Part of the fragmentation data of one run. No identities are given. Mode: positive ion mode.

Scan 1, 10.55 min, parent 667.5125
222.148 20
341.208 16
342.207 16
343.222 9
376.231 9
473.232 9
559.271 48
560.275 25
577.271 9
587.270 12
619.287 21
620.290 14
665.333 100
665.475 35

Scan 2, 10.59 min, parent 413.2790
106.075 62
107.974 54
125.061 51
163.154 69
257.125 53
301.147 100
326.176 60
337.857 75
346.180 62
395.234 92
395.333 58
410.249 56
411.345 67
411.388 68

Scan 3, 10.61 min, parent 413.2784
76.105 79
121.104 73
122.101 85
141.069 78
142.033 70
163.143 76
171.010 73
179.085 72
250.984 66
253.212 66
301.147 100
368.352 64
371.164 70
411.359 64

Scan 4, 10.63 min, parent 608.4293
146.115 35
180.042 33
267.130 31
278.885 32
316.233 36
336.308 31
376.232 49
526.380 66
539.367 45
603.457 40
605.370 100
606.353 41
606.432 74
606.618 39

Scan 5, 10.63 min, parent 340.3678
103.855 24
130.164 21
146.086 21
228.233 100
263.124 30
274.271 21
277.050 24
284.242 29
284.297 87
285.296 42
300.117 24
323.401 21
325.807 22
338.339 70

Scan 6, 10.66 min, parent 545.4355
173.094 41
177.081 42
200.948 73
269.100 43
274.039 53
289.184 42
291.195 100
292.194 64
330.282 42
336.247 46
497.776 40
510.336 42
516.356 49
543.397 92

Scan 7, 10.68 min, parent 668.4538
222.147 88
328.257 46
341.209 26
342.213 15
356.294 100
357.297 18
472.278 22
500.319 15
541.346 15
552.405 18
586.393 27
650.423 36
665.467 44
666.467 46

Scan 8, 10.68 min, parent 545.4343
136.109 25
138.136 28
142.080 26
147.122 27
151.071 27
157.143 33
289.178 26
291.147 28
291.188 79
292.190 37
320.040 30
341.204 65
543.396 100
543.580 31

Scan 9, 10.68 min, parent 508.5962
134.096 33
165.090 33
252.881 34
254.844 33
270.314 100
282.314 60
282.344 45
441.149 34
484.904 37
485.820 37
487.260 40
493.549 34
505.387 65
506.312 46

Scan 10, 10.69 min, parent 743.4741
166.097 40
344.262 32
361.231 32
402.239 39
444.218 57
468.230 33
503.307 37
681.368 75
682.377 52
709.369 33
740.377 88
740.469 36
741.390 100
741.470 45

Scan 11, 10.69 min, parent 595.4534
187.125 45
203.179 37
291.190 41
310.320 47
339.192 47
340.362 41
341.365 36
431.202 39
491.337 61
503.233 59
504.236 43
549.277 61
593.280 100
593.436 92

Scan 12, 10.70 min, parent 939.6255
146.117 32
226.952 33
254.174 28
307.145 43
312.389 31
412.284 28
416.227 29
417.220 38
433.155 29
534.290 33
608.913 30
936.668 74
937.503 35
937.591 100

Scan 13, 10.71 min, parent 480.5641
114.872 92
176.098 89
177.108 85
184.891 85
205.805 81
213.089 100
225.107 96
242.285 83
256.252 87
301.140 98
394.232 91
477.300 98
478.318 83
478.404 89

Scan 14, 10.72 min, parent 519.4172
120.129 51
145.104 55
179.057 49
179.108 55
261.109 55
270.316 77
291.190 100
367.304 59
477.317 49
492.794 60
510.687 59
517.399 87
517.467 69
517.502 66

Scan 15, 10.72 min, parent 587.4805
93.079 14
173.134 13
181.081 14
220.047 14
309.216 14
311.265 19
312.272 13
334.215 13
383.285 16
549.363 16
585.283 100
585.377 21
585.423 16
585.625 13

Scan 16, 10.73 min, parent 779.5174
183.123 61
184.891 63
254.901 54
320.855 54
377.211 71
397.931 61
404.233 66
413.279 57
449.261 57
455.254 71
637.488 66
723.434 98
777.441 62
777.477 100

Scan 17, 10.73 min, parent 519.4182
128.065 25
162.178 25
241.065 26
250.106 29
269.946 27
270.320 100
282.123 29
328.223 26
353.255 29
451.284 27
458.969 25
477.301 25
478.315 38
482.330 25

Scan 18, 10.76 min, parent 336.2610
125.038 88
135.122 100
151.152 90
177.159 90
184.129 96
184.164 88
205.098 88
227.094 75
234.151 75
282.275 94
291.097 96
293.362 77
321.328 90
334.332 88

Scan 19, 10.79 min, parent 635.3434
326.244 10
460.221 12
461.228 15
462.238 9
517.268 10
533.245 11
535.265 10
561.282 100
562.287 47
563.296 48
564.304 14
607.289 10
607.299 12
633.414 12

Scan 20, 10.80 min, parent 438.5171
86.040 100
115.944 92
204.100 79
233.125 71
265.140 84
285.304 68
327.217 63
334.282 66
357.110 61
366.072 74
371.160 95
393.228 66
409.012 85
436.339 69

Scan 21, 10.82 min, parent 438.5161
146.116 84
183.160 73
197.937 80
209.178 69
214.251 71
283.052 73
299.267 100
336.264 74
364.782 88
370.211 80
377.190 74
422.348 73
436.515 76
436.889 84

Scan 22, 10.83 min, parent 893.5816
226.958 9
249.156 10
291.115 9
381.212 9
409.245 9
416.212 21
539.235 100
540.240 38
541.237 11
552.309 11
555.220 14
615.265 17
667.360 9
891.559 13

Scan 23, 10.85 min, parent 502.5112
165.131 41
172.119 42
184.889 45
218.247 42
226.949 100
227.094 43
227.958 42
310.302 52
311.088 44
320.873 43
420.324 42
421.331 45
435.344 46
463.217 42

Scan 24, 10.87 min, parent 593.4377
81.033 41
183.101 34
184.891 53
186.062 33
313.121 31
339.199 37
341.215 39
446.343 30
549.290 54
553.446 34
578.300 32
590.367 40
590.482 88
591.453 100

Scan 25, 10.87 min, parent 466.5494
105.067 31
137.893 34
185.054 36
185.151 37
227.958 35
242.286 100
257.162 36
270.306 34
379.844 31
381.292 35
424.230 37
429.374 43
462.126 32
463.500 44

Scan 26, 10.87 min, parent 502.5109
147.112 63
150.087 63
186.902 60
197.133 56
207.091 59
223.140 65
225.110 56
226.953 70
228.967 58
304.229 76
371.155 56
465.310 60
469.354 62
500.512 100

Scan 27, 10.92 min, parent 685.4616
360.305 27
376.331 27
388.308 100
390.321 74
391.318 31
542.336 25
602.528 22
681.572 24
682.570 23
682.590 23
682.640 25
683.579 29
683.613 30
683.658 32

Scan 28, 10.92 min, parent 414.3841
107.074 70
152.081 68
218.126 68
231.961 67
238.223 70
244.127 100
251.775 65
266.025 70
274.711 61
298.973 76
312.958 80
320.842 71
371.234 95
411.369 65

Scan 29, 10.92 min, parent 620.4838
120.852 38
197.189 34
213.152 34
215.234 38
356.281 38
373.305 51
390.326 68
477.415 53
520.518 100
521.516 45
531.458 40
561.401 52
617.563 66
618.642 61

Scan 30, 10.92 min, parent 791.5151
151.116 29
226.994 65
296.308 33
360.303 100
361.308 37
362.295 35
362.344 29
367.317 29
455.408 39
499.374 33
704.000 28
735.557 30
789.643 36
789.697 37

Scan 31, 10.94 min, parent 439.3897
153.124 22
155.074 21
184.920 21
189.172 27
229.063 23
284.287 21
339.099 23
341.268 24
358.437 23
392.471 100
397.428 21
433.934 26
437.327 51
437.440 23

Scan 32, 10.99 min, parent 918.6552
175.100 12
198.074 11
273.180 15
302.204 11
322.222 12
366.237 39
416.220 100
417.224 36
418.228 13
523.585 16
915.587 13
915.626 21
916.588 27
916.708 12

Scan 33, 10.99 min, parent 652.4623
174.083 66
226.949 88
264.128 68
269.189 76
322.217 72
352.215 95
388.235 94
398.206 100
516.417 70
583.434 85
587.466 80
648.423 94
649.444 88
650.424 69

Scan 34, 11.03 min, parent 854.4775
179.061 6
226.997 7
549.393 100
550.400 39
551.396 9
559.378 39
560.385 16
561.386 6
587.384 16
588.386 7
633.435 33
634.439 16
851.778 7
852.734 6

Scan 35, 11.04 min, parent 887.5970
409.300 14
416.303 26
494.664 22
495.665 14
522.694 26
539.349 100
570.372 17
591.380 20
592.392 16
608.380 15
609.391 33
884.740 21
884.867 17
885.822 24

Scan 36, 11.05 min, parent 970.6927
174.116 11
226.994 13
275.255 13
366.312 27
416.309 100
417.311 17
418.301 20
494.657 12
542.861 11
575.519 12
576.522 17
697.555 12
967.838 16
968.830 19

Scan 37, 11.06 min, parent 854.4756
227.040 10
426.455 7
549.499 100
550.506 49
551.509 12
559.487 58
560.491 33
560.559 7
587.495 11
588.500 7
599.662 7
633.555 50
634.560 15
635.565 9

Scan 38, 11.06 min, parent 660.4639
252.976 32
358.364 51
359.359 37
376.374 100
377.389 33
444.483 39
445.486 28
578.620 28
656.744 30
657.562 45
657.679 30
657.748 43
658.695 29
658.741 90

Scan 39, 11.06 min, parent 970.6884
227.041 22
325.342 17
366.383 20
367.389 18
416.385 100
417.388 41
448.406 18
449.397 18
462.412 16
494.760 26
968.015 26
968.032 29
969.011 26
969.175 19

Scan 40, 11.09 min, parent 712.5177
107.124 58
366.384 71
367.387 59
430.418 71
455.413 47
497.506 59
708.688 52
708.765 52
708.778 89
708.813 62
709.756 58
709.791 100
710.786 91
710.944 58

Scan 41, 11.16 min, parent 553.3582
169.166 5
441.389 12
496.426 5
497.476 100
498.480 36
551.655 5

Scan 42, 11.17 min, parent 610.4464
276.208 8
302.365 100
303.365 22
317.393 7
335.320 10
348.366 24
358.362 8
431.453 8
494.586 28
495.600 7
528.594 78
529.602 29
530.592 9
607.670 7

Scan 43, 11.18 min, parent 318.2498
85.117 100
126.022 98
156.936 82
196.195 69
223.062 80
229.186 100
251.013 94
252.972 88
258.233 86
278.313 75
295.819 96
315.313 69

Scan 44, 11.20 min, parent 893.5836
416.387 6
539.455 100
540.458 39
541.461 7

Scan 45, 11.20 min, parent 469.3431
148.094 11
171.074 10
263.237 10
288.717 11
318.129 10
334.289 11
353.108 10
386.190 10
426.500 10
456.702 10
466.716 100
467.064 12
467.537 18
467.718 35

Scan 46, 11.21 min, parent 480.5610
100.118 85
102.140 89
139.841 93
159.028 89
166.165 93
176.020 83
184.962 83
227.163 100
229.868 89
295.726 100
332.105 87
402.782 98
471.717 93
477.245 85

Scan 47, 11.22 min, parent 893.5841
416.390 13
417.398 5
539.458 100
540.461 31
541.459 5
542.465 4
615.503 7

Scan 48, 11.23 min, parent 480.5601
126.846 65
160.138 91
201.249 100
204.091 60
252.309 81
447.246 68
466.322 61
473.706 72
480.560 54

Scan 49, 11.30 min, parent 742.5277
188.179 34
202.202 49
258.251 37
287.281 45
301.299 100
302.307 36
385.380 31
446.384 38
577.324 31
619.540 43
641.197 33
739.794 40
739.848 36
740.764 34

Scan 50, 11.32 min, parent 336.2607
119.065 88
146.186 84
226.053 71
241.829 76
248.110 100
263.085 84
272.170 100
303.333 86
318.365 73
320.772 88
322.104 76
334.369 86

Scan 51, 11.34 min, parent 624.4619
212.146 19
213.267 17
302.367 32
319.353 18
349.338 21
370.361 18
373.336 18
491.516 21
494.349 21
542.614 44
583.690 44
593.667 19
621.717 100
622.731 49

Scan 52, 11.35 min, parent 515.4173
130.116 60
152.021 29
158.126 30
162.012 29
193.199 100
235.184 43
237.207 34
243.033 30
244.030 52
257.251 35
341.793 27
443.494 34
476.492 38
513.596 54

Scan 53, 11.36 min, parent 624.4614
173.166 14
187.173 13
302.365 56
335.282 15
366.374 13
368.379 17
372.385 16
421.466 13
519.575 50
520.581 39
542.621 37
583.677 23
621.710 100
622.722 52

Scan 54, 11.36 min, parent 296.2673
65.986 39
123.136 39
129.046 30
142.140 100
143.145 36
144.108 33
161.035 42
168.884 26
170.190 30
182.970 40
202.853 34
211.202 28
224.248 26
227.041 96

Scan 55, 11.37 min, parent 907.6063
160.100 56
227.041 100
253.260 48
295.313 48
329.257 46
390.362 47
407.407 46
416.385 75
463.359 51
777.776 53
851.855 56
904.901 71
904.954 52
905.936 90

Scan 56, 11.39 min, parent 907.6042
161.207 41
163.211 43
267.215 42
401.405 43
417.392 60
430.417 53
555.438 52
582.437 49
720.972 46
837.958 57
852.868 56
903.964 43
905.916 48
905.964 100

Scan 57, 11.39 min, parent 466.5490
205.227 57
227.043 58
269.060 58
321.333 58
323.298 45
338.294 53
397.169 45
400.345 55
408.403 82
436.295 45
453.196 61
463.444 57
464.568 45
464.711 100

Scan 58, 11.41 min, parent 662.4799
150.148 66
185.214 43
190.158 43
222.236 62
354.420 84
377.393 45
378.393 53
381.370 39
546.239 39
580.650 55
658.742 58
659.730 68
659.813 52
660.754 100

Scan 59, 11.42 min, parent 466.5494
191.117 68
191.836 64
265.185 55
309.322 57
312.910 68
336.374 64
353.932 49
367.038 72
381.393 55
396.253 53
464.508 56
464.559 60
464.711 100
466.549 96

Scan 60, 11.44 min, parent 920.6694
323.342 12
366.383 17
367.393 12
399.370 11
416.389 100
417.392 51
418.384 22
497.539 11
613.498 15
916.985 11
917.932 11
918.002 10
918.022 25
918.996 31

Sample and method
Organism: Cyanobacteria
Acquired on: maXis
Study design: A collection of cyanobacterial samples (plate 31) analysed by LC-MS/MS on a maXis instrument for GNPS molecular networking. Runs are fractions or extracts of different cyanobacterial strains, with no designed comparison between conditions.
This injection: method: maXis instrument
Study: Cyanobacterial collection Plate31
Repository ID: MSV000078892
